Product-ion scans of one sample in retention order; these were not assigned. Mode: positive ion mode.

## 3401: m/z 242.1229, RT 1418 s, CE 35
mass | Intensity
224.9729 | 14
224.0286 | 100
218.9220 | 10
214.0424 | 6
200.7990 | 15
197.1844 | 25
195.9519 | 40
183.1055 | 14
164.1472 | 5
127.9130 | 7

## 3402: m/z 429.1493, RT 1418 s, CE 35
mass | Intensity
411.0752 | 6
267.1190 | 100
149.9532 | 17

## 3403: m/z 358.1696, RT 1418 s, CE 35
mass | Intensity
341.0298 | 10
340.2601 | 100
314.2280 | 46
298.3105 | 13
294.8649 | 14
272.1061 | 56
196.1238 | 94
178.0242 | 40
150.9212 | 73
109.9730 | 25

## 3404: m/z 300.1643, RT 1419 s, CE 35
mass | Intensity
283.0045 | 80
281.9515 | 100
272.1863 | 7
268.9863 | 6
259.1744 | 7
202.1411 | 50
198.8659 | 12
138.0853 | 9
136.0215 | 10
120.8882 | 17

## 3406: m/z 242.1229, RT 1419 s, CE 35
mass | Intensity
225.0737 | 19
224.0134 | 100
214.2432 | 7
200.8762 | 23
197.0410 | 14
195.9526 | 73
183.0175 | 34
179.9853 | 13
160.9966 | 7
128.0682 | 7

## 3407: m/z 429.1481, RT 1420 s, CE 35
mass | Intensity
411.1003 | 6
267.1025 | 100
150.0394 | 11

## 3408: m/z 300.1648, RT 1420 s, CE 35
mass | Intensity
291.2139 | 7
284.0250 | 18
283.1462 | 88
282.2165 | 100
268.2279 | 6
202.1062 | 55
199.0422 | 9
138.1378 | 7
136.1668 | 10
120.9794 | 13

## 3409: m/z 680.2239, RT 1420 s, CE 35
mass | Intensity
662.3564 | 96
644.9504 | 31
512.5700 | 27
487.2369 | 24
473.0358 | 32
459.0472 | 43
454.6957 | 21
364.8969 | 100
340.4182 | 43
209.1411 | 19

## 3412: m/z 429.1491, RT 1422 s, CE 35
mass | Intensity
267.0716 | 100
150.0247 | 19

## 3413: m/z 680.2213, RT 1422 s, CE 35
mass | Intensity
662.7363 | 86
662.1278 | 80
644.7324 | 22
549.1407 | 27
454.1715 | 16
364.8380 | 100
313.0048 | 18
298.9351 | 53
271.0833 | 21
255.1086 | 31

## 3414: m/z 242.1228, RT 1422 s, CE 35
mass | Intensity
232.8338 | 8
225.0339 | 17
224.0443 | 100
214.1375 | 16
205.9053 | 7
201.0106 | 17
197.0902 | 23
196.0529 | 52
182.9902 | 30
128.0046 | 7

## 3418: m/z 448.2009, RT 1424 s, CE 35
mass | Intensity
430.9686 | 100
430.1183 | 52
413.1353 | 14
403.9887 | 19
403.0452 | 19
333.0937 | 36
329.9602 | 13
286.0885 | 25
255.0631 | 38
182.0939 | 26

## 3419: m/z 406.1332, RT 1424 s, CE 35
mass | Intensity
396.7845 | 7
389.3541 | 7
388.0335 | 31
361.1455 | 15
344.1124 | 8
328.1164 | 9
277.0924 | 7
244.0537 | 25
227.0275 | 100
181.1009 | 19

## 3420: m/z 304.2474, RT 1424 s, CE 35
mass | Intensity
294.8992 | 9
286.9231 | 97
286.0684 | 100
272.7560 | 8
262.8932 | 44
260.1464 | 13
258.2017 | 21
245.2686 | 12
204.2358 | 10
142.0720 | 20

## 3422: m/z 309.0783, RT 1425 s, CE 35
mass | Intensity
301.2016 | 8
291.0807 | 32
262.9732 | 11
245.1942 | 8
243.9243 | 11
187.9935 | 9
180.0847 | 8
179.0497 | 10
164.0169 | 34
130.0123 | 100

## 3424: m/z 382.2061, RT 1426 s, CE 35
mass | Intensity
364.0453 | 7
253.0222 | 100
236.0365 | 7
235.0421 | 17
217.9821 | 8
131.9275 | 11

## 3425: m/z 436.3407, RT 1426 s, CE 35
mass | Intensity
418.1861 | 9
391.0916 | 100
390.4070 | 12
278.9584 | 7

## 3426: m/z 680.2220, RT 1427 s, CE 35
mass | Intensity
662.1218 | 54
555.6238 | 25
542.0452 | 24
454.9998 | 20
454.3745 | 35
364.7228 | 100
323.0656 | 17
307.0145 | 51
299.1180 | 19
281.0391 | 25

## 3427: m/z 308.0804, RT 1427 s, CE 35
mass | Intensity
301.1810 | 7
291.0825 | 37
262.8310 | 18
245.1704 | 9
188.0455 | 9
179.0605 | 9
170.0854 | 6
164.0520 | 23
131.0097 | 10
129.9871 | 100

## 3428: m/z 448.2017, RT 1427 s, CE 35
mass | Intensity
403.1870 | 35
402.0218 | 18
330.1686 | 27
323.3980 | 18
313.0077 | 25
292.1075 | 24
246.2047 | 19
182.1030 | 100
165.9545 | 37
165.0097 | 18

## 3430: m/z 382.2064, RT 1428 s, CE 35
mass | Intensity
365.0250 | 4
364.0467 | 9
253.0029 | 100
236.0596 | 7
234.9635 | 19
218.1390 | 6
132.0642 | 9

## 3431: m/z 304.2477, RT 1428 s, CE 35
mass | Intensity
286.9919 | 68
286.0504 | 100
281.0792 | 7
262.9962 | 31
257.9284 | 6
219.0138 | 6
210.8627 | 9
205.0742 | 10
204.0462 | 19
142.0883 | 27

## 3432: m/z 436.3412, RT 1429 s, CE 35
mass | Intensity
418.4880 | 8
392.0770 | 6
391.1765 | 100
304.9415 | 5
149.0941 | 5

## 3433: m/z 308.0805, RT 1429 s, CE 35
mass | Intensity
301.2424 | 10
291.1884 | 52
271.3268 | 37
262.8994 | 27
188.0815 | 16
179.9888 | 10
169.9767 | 13
163.9782 | 39
131.0741 | 8
129.9776 | 100

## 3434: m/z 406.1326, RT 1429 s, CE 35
mass | Intensity
388.1841 | 19
387.3908 | 12
362.1396 | 10
361.3209 | 10
300.2896 | 12
288.1637 | 13
227.0321 | 100
226.0566 | 25
180.9776 | 28
180.0927 | 20

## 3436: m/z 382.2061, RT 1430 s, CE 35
mass | Intensity
364.1051 | 8
254.9788 | 4
253.1075 | 100
235.9735 | 6
235.0634 | 16
217.9628 | 11
132.0721 | 14

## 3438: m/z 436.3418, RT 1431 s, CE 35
mass | Intensity
418.1720 | 4
392.1419 | 4
390.9639 | 100

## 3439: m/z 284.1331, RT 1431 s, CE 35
mass | Intensity
270.1264 | 17
266.8832 | 24
266.0156 | 43
265.3282 | 20
249.0948 | 100
247.2717 | 23
239.1707 | 20
238.0664 | 27
180.1229 | 21
152.0290 | 22

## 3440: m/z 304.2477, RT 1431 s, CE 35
mass | Intensity
295.2531 | 10
286.8424 | 71
286.1054 | 100
280.7040 | 14
268.0659 | 9
262.8471 | 27
260.0991 | 9
228.1254 | 7
191.2468 | 7
142.0189 | 34

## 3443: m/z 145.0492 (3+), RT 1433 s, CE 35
mass | Intensity
126.8712 | 100
98.9594 | 26

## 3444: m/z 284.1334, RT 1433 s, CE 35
mass | Intensity
270.0952 | 21
266.1910 | 48
265.3321 | 22
248.9581 | 100
248.1505 | 46
239.1324 | 24
238.1341 | 22
152.0229 | 24
134.9702 | 29
108.9694 | 21

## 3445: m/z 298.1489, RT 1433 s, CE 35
mass | Intensity
288.8007 | 16
282.2370 | 38
281.0915 | 47
280.1704 | 100
262.8543 | 88
257.0233 | 13
245.1339 | 89
212.0030 | 15
118.8896 | 33
100.9549 | 13

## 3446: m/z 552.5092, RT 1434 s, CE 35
mass | Intensity
535.1307 | 50
534.2363 | 91
533.1487 | 35
493.0942 | 100
491.7358 | 64
435.2915 | 27
420.1570 | 24
416.2331 | 26
317.0496 | 27
175.0550 | 25

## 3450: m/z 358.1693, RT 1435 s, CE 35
mass | Intensity
298.3426 | 18
296.3395 | 6
196.0751 | 21
177.9583 | 6
150.9982 | 100

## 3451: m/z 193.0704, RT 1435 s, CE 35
mass | Intensity
174.9932 | 20
169.9752 | 100
156.9580 | 8
146.8931 | 29

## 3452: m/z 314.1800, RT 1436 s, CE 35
mass | Intensity
297.0007 | 47
296.1522 | 100
278.8978 | 62
272.9870 | 8
268.8918 | 9
268.2181 | 8
255.0260 | 5
251.1209 | 6
134.9333 | 7
131.9948 | 19

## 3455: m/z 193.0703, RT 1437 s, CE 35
mass | Intensity
174.9885 | 15
169.9706 | 100
156.9391 | 6
146.8963 | 23
135.8676 | 4

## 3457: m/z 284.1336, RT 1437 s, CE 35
mass | Intensity
266.9736 | 29
266.1852 | 40
265.2697 | 37
249.1519 | 100
239.0582 | 14
238.0836 | 27
231.1545 | 15
162.9799 | 17
151.8860 | 48
135.0509 | 18

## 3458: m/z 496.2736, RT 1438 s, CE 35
mass | Intensity
478.1105 | 100
459.6753 | 21
451.9769 | 21
450.0836 | 15
378.0551 | 57
365.1476 | 50
348.7479 | 10
320.0777 | 12
293.0257 | 18
145.1602 | 11

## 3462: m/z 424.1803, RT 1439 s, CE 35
mass | Intensity
406.0254 | 5
306.0953 | 7
262.0375 | 25
226.9937 | 100
209.0887 | 15
176.9753 | 7
173.0378 | 6
167.0586 | 5

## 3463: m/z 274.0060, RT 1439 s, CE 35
mass | Intensity
255.8341 | 100
246.0068 | 16
245.0992 | 9
232.9768 | 29
231.8879 | 19
210.1344 | 9
172.0979 | 9
163.0614 | 13
149.0947 | 11
92.8952 | 8

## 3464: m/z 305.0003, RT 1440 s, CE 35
mass | Intensity
287.1107 | 24
281.9351 | 6
281.0665 | 7
277.0669 | 7
263.9950 | 100
258.8940 | 9
243.0063 | 4
143.0647 | 10
142.0688 | 11

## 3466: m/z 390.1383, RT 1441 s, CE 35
mass | Intensity
372.1947 | 100
228.1357 | 15
210.0328 | 19
192.0324 | 6

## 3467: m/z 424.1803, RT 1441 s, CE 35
mass | Intensity
306.0438 | 4
261.9439 | 27
227.0652 | 100
209.1974 | 13
177.0072 | 11
172.9784 | 7
166.9168 | 4

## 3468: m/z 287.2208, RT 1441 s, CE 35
mass | Intensity
274.8364 | 17
269.2301 | 100
240.9562 | 37
226.8387 | 19
225.0179 | 44
222.9680 | 27
203.0545 | 53
201.1415 | 16
174.8576 | 28
111.1050 | 16

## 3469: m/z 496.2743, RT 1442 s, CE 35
mass | Intensity
460.7260 | 20
414.3891 | 30
398.3144 | 21
347.3398 | 30
346.0390 | 54
334.2814 | 36
311.9590 | 100
303.9514 | 21
237.2150 | 18
149.1678 | 28

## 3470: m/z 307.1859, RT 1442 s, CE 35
mass | Intensity
289.1287 | 19
261.0659 | 9
176.0559 | 100
164.1031 | 10
132.0919 | 5
130.0461 | 8

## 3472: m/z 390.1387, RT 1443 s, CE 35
mass | Intensity
372.1459 | 100
228.0571 | 14
210.0594 | 19
191.9043 | 5

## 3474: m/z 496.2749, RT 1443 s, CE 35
mass | Intensity
478.2501 | 100
378.0748 | 53
334.1547 | 40
315.9493 | 40
307.1995 | 23
293.3406 | 22
236.9336 | 29
236.2334 | 14
180.9562 | 12
166.9616 | 34

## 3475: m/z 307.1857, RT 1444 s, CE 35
mass | Intensity
289.0214 | 15
261.0598 | 8
175.9762 | 100
164.1063 | 8
132.1045 | 7
129.9469 | 5

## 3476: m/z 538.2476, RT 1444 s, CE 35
mass | Intensity
522.3906 | 19
520.4200 | 12
473.8177 | 15
450.1843 | 12
419.8692 | 13
376.1018 | 48
359.8484 | 16
294.1389 | 37
226.9679 | 100
208.9845 | 20

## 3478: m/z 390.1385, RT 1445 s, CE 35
mass | Intensity
372.1279 | 100
328.2018 | 4
228.0598 | 14
210.0127 | 18
191.9652 | 6

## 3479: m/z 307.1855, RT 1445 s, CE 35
mass | Intensity
289.1580 | 19
260.9492 | 10
176.0919 | 100
164.0285 | 8
132.0369 | 6
130.0344 | 5

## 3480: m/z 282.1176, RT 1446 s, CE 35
mass | Intensity
264.0377 | 100
254.1698 | 14
241.0776 | 18
236.9373 | 26
235.9036 | 38
223.2279 | 16
199.9931 | 46
181.9917 | 13
163.0137 | 13
119.9722 | 24

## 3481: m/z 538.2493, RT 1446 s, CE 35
mass | Intensity
522.1947 | 23
520.0400 | 22
491.9982 | 20
410.2112 | 21
406.9148 | 24
401.9954 | 19
375.9217 | 30
227.0069 | 100
209.0608 | 60
167.1026 | 19

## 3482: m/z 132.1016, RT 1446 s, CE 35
mass | Intensity
85.9479 | 100

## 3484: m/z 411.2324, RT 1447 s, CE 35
mass | Intensity
402.4832 | 39
393.1613 | 71
353.4246 | 15
352.1176 | 43
335.8158 | 29
293.0742 | 81
280.0445 | 100
249.0433 | 22
185.1106 | 20
175.0897 | 15

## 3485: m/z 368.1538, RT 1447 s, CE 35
mass | Intensity
350.1266 | 17
295.8857 | 8
282.1217 | 4
280.1179 | 9
261.0042 | 9
219.0114 | 5
206.1219 | 8
148.1167 | 9
132.0398 | 100
115.9796 | 6

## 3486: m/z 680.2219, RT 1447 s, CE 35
mass | Intensity
662.3906 | 100
644.2742 | 53
471.9931 | 20
454.4565 | 56
453.6857 | 73
438.5010 | 31
315.1659 | 21
306.7350 | 34
280.9846 | 34
255.0500 | 61

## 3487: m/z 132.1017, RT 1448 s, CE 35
mass | Intensity
85.9380 | 100

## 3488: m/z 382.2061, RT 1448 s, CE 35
mass | Intensity
367.2639 | 6
365.9109 | 7
338.2825 | 5
321.3488 | 5
318.1225 | 4
253.1383 | 8
222.1592 | 4
132.0672 | 100

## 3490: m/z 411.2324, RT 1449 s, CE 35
mass | Intensity
393.1992 | 100
375.1035 | 15
336.1336 | 12
293.1374 | 29
281.3112 | 12
280.0598 | 93
249.2730 | 23
231.0956 | 11
187.2099 | 9
132.0449 | 23

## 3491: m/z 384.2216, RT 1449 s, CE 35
mass | Intensity
366.9254 | 7
366.0323 | 8
362.2204 | 6
132.0001 | 100

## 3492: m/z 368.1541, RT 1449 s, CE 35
mass | Intensity
327.1871 | 28
326.2505 | 71
295.1750 | 14
280.2978 | 12
276.1749 | 12
206.0143 | 48
188.1275 | 29
181.1090 | 10
149.1499 | 10
131.9846 | 100

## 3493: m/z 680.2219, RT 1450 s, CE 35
mass | Intensity
663.0441 | 63
661.9290 | 38
530.5341 | 40
472.9832 | 32
460.3998 | 21
417.2839 | 35
364.7821 | 93
309.1815 | 38
307.0650 | 100
280.9227 | 59

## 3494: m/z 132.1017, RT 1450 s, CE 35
mass | Intensity
85.9020 | 100

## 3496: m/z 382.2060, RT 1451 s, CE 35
mass | Intensity
364.0990 | 12
336.8578 | 5
253.0511 | 25
132.0055 | 100

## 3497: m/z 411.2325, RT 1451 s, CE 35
mass | Intensity
393.1403 | 42
352.3702 | 16
336.1377 | 20
292.9470 | 33
288.3223 | 14
280.0199 | 100
249.0110 | 32
231.1771 | 11
142.9883 | 12
131.8583 | 14

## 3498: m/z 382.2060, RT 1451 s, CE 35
mass | Intensity
365.9944 | 4
132.0104 | 100

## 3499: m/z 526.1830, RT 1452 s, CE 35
mass | Intensity
517.7604 | 15
508.0931 | 17
425.2878 | 16
411.8567 | 26
397.1034 | 100
364.3024 | 9
355.7426 | 12
319.8253 | 11
310.1375 | 10
280.1187 | 20

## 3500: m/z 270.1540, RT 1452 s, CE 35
mass | Intensity
253.0468 | 100
252.1738 | 69
251.3162 | 11
246.9719 | 7
242.1583 | 8
229.1028 | 4
228.1427 | 6
224.1723 | 9
171.9681 | 75
138.0902 | 21

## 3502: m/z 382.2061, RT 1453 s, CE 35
mass | Intensity
364.3372 | 12
336.2505 | 5
253.0925 | 23
132.0114 | 100

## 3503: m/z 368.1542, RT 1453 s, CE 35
mass | Intensity
350.3473 | 27
340.3790 | 36
327.2990 | 8
281.0870 | 7
239.1318 | 10
206.1854 | 32
189.1655 | 5
188.0373 | 22
132.0617 | 100
124.0859 | 6

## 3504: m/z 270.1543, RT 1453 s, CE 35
mass | Intensity
253.0645 | 100
234.0891 | 9
228.9419 | 11
227.2351 | 4
226.0044 | 7
224.2579 | 10
172.0349 | 69
154.0867 | 7
153.0197 | 6
138.0220 | 29

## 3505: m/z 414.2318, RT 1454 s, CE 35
mass | Intensity
395.7014 | 8
338.7651 | 7
320.3111 | 6
283.0608 | 17
252.1732 | 14
132.0565 | 100

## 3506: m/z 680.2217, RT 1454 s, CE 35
mass | Intensity
662.5847 | 100
530.7103 | 34
472.8819 | 36
365.0377 | 21
364.4252 | 41
347.1522 | 39
307.0364 | 40
298.9076 | 86
298.2820 | 17
255.0591 | 20

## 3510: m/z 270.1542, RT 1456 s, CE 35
mass | Intensity
253.0527 | 100
252.1926 | 95
242.1695 | 7
229.0802 | 9
223.9936 | 5
172.0221 | 67
155.1313 | 7
153.8820 | 5
140.0922 | 6
138.0574 | 50

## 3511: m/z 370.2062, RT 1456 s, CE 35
mass | Intensity
352.2871 | 7
342.3451 | 4
132.0704 | 100

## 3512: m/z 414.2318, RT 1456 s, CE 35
mass | Intensity
396.4147 | 10
283.1974 | 8
252.2426 | 7
234.0237 | 4
131.9489 | 100
120.9993 | 4

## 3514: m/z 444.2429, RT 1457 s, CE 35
mass | Intensity
400.2374 | 9
312.8204 | 50
151.0562 | 100

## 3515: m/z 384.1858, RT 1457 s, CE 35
mass | Intensity
132.0473 | 100

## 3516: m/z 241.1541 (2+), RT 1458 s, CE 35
mass | Intensity
213.1384 | 5
196.0015 | 100
168.1163 | 4
144.0298 | 18
128.0201 | 32
83.9246 | 22

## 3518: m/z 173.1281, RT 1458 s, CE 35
mass | Intensity
155.0384 | 100
145.0672 | 90
131.9696 | 62
131.0717 | 40
129.9490 | 15
129.0131 | 74
127.0317 | 21
119.9713 | 16
116.9679 | 14
98.0723 | 14

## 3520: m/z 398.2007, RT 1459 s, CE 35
mass | Intensity
380.3394 | 8
310.0734 | 4
236.1111 | 5
218.0820 | 5
132.0237 | 100

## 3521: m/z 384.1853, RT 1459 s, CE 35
mass | Intensity
132.0088 | 100

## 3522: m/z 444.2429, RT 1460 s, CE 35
mass | Intensity
425.9819 | 5
400.1797 | 14
313.0294 | 37
312.3702 | 18
151.0601 | 100

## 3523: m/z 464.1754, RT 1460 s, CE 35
mass | Intensity
446.2085 | 8
332.1301 | 100
314.2372 | 9
169.9919 | 5

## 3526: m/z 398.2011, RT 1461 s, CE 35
mass | Intensity
380.1151 | 5
236.1752 | 7
132.0727 | 100

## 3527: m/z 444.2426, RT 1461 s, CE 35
mass | Intensity
400.2767 | 11
312.8564 | 44
151.0125 | 100

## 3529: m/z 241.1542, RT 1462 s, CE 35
mass | Intensity
223.0203 | 4
213.1646 | 5
196.0200 | 100
168.1429 | 5
143.9989 | 18
127.9828 | 31
84.0094 | 22

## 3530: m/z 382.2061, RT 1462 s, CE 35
mass | Intensity
366.1764 | 6
365.1194 | 26
337.0339 | 9
263.0338 | 13
203.0395 | 5
133.0666 | 90
131.9941 | 100

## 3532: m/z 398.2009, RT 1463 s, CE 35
mass | Intensity
380.2435 | 8
236.2209 | 7
131.9831 | 100

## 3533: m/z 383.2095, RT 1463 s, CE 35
mass | Intensity
365.0959 | 31
347.2290 | 7
263.1706 | 9
245.0503 | 5
133.0455 | 60
132.0375 | 100

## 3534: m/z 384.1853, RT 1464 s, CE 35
mass | Intensity
133.0388 | 5
132.0798 | 100

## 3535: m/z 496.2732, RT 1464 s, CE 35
mass | Intensity
478.0114 | 100
367.9549 | 6
365.2526 | 7
335.2786 | 7
311.3477 | 4
293.9923 | 8
292.8896 | 6
236.8502 | 31
218.7964 | 5
166.9625 | 24

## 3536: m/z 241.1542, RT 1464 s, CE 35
mass | Intensity
213.1126 | 6
196.0016 | 100
167.9257 | 5
144.0416 | 17
127.9806 | 31
83.8964 | 22

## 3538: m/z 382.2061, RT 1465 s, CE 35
mass | Intensity
365.2596 | 26
263.1384 | 14
245.1791 | 5
133.0679 | 75
132.0156 | 100

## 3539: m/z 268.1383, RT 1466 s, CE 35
mass | Intensity
250.9494 | 100
250.0599 | 91
232.8168 | 24
232.0553 | 13
226.9683 | 11
222.9718 | 11
222.0833 | 8
170.0172 | 37
136.0135 | 7
88.9888 | 86

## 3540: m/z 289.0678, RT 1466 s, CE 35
mass | Intensity
272.2354 | 12
271.0065 | 100
253.2016 | 10
246.8731 | 8
243.1299 | 8
196.9100 | 10
185.1502 | 8
155.0633 | 9
141.9383 | 14
126.8870 | 11

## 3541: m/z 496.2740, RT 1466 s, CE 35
mass | Intensity
478.0147 | 100
426.2495 | 5
378.0125 | 8
367.9863 | 5
364.8053 | 12
350.1092 | 5
294.1325 | 6
236.8222 | 12
166.9966 | 6
148.8769 | 8

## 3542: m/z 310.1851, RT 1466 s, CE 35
mass | Intensity
293.1604 | 7
292.0824 | 41
264.0069 | 11
250.9535 | 12
235.1281 | 10
181.0401 | 86
163.8733 | 17
145.9446 | 6
132.0704 | 100

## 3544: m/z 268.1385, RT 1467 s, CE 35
mass | Intensity
251.0499 | 33
250.2820 | 100
248.7913 | 6
232.9292 | 15
232.1105 | 6
226.8590 | 4
182.2032 | 6
169.9594 | 20
136.0316 | 5
88.9688 | 63

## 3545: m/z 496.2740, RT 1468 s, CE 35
mass | Intensity
478.1208 | 100
477.4173 | 8
368.1111 | 6
365.1573 | 11
346.7189 | 7
335.3375 | 7
334.1265 | 8
236.9395 | 11
167.0439 | 7
149.1309 | 9

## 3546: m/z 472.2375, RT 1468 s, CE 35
mass | Intensity
454.1733 | 100
436.1052 | 42
413.0610 | 30
380.3294 | 24
341.9539 | 42
340.3595 | 28
310.1156 | 36
295.1533 | 25
178.9265 | 43
161.0587 | 29

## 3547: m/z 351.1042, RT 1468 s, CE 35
mass | Intensity
333.1365 | 100
315.1591 | 9
307.2180 | 9
305.2025 | 16
292.1288 | 7
291.0598 | 13
287.0242 | 7
257.1152 | 8
216.9478 | 8
189.1674 | 6

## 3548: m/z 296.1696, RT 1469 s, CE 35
mass | Intensity
279.0659 | 39
278.0138 | 100
276.0253 | 8
254.9852 | 16
252.0155 | 11
251.1504 | 45
249.9892 | 29
236.9756 | 23
210.0436 | 39
131.9952 | 16

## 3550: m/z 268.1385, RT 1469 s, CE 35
mass | Intensity
250.8648 | 93
250.1904 | 83
249.2479 | 18
233.2027 | 13
226.8212 | 8
222.1629 | 7
182.2287 | 8
169.9401 | 18
136.0787 | 9
88.9278 | 100

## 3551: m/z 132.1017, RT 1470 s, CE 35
mass | Intensity
85.9581 | 100

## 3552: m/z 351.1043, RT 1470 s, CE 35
mass | Intensity
333.1183 | 100
314.7895 | 5
304.9961 | 17
290.9321 | 4
289.1890 | 9
283.1022 | 4
257.3047 | 9
256.0854 | 8
139.0070 | 6

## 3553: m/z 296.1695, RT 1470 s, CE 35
mass | Intensity
279.1305 | 54
278.1683 | 100
268.1485 | 9
261.0382 | 20
251.1874 | 40
236.7335 | 16
214.2340 | 10
210.0229 | 51
167.0155 | 15
132.1492 | 18

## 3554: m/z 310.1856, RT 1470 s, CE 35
mass | Intensity
293.1346 | 8
292.0169 | 62
264.0341 | 5
250.9860 | 5
235.0673 | 13
180.9533 | 100
165.0981 | 6
163.9371 | 23
145.8923 | 8
131.9671 | 90

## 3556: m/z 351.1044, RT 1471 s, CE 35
mass | Intensity
345.8155 | 7
333.1346 | 100
306.7068 | 6
305.1597 | 18
291.2139 | 6
289.1689 | 15
287.1163 | 5
271.1126 | 5
267.0943 | 6
256.1342 | 11

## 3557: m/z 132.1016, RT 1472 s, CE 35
mass | Intensity
85.9188 | 100

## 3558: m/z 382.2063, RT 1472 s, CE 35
mass | Intensity
366.1305 | 48
348.3120 | 10
264.1973 | 7
253.1129 | 4
132.0611 | 100

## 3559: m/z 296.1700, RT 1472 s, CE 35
mass | Intensity
279.0599 | 84
278.0721 | 100
268.1068 | 18
252.2100 | 14
251.1051 | 70
249.9072 | 46
236.9961 | 25
210.0406 | 92
132.0040 | 33
88.9795 | 20

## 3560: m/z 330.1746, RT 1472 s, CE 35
mass | Intensity
321.0805 | 9
313.1223 | 100
311.8457 | 44
289.0188 | 5
270.2833 | 7
252.0280 | 5
168.0243 | 11
166.1011 | 4
151.0809 | 35
150.0850 | 10

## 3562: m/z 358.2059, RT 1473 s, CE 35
mass | Intensity
340.3651 | 8
313.0029 | 13
196.0201 | 7
150.9754 | 100

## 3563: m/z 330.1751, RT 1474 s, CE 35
mass | Intensity
321.3135 | 6
313.0521 | 90
312.3263 | 100
294.9876 | 13
285.9781 | 8
285.0591 | 6
254.0607 | 4
248.7787 | 8
168.1766 | 15
151.0379 | 33

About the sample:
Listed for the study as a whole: Petroselinum crispum, blank sample
Acquired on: LTQ-FT (Thermo Fisher Scientific)
Run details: treatment: greenhouse grown, 34S labeled; organism: Petroselinum crispum; tissue: shoot
Project: LC-MS analysis of parsley
Accession: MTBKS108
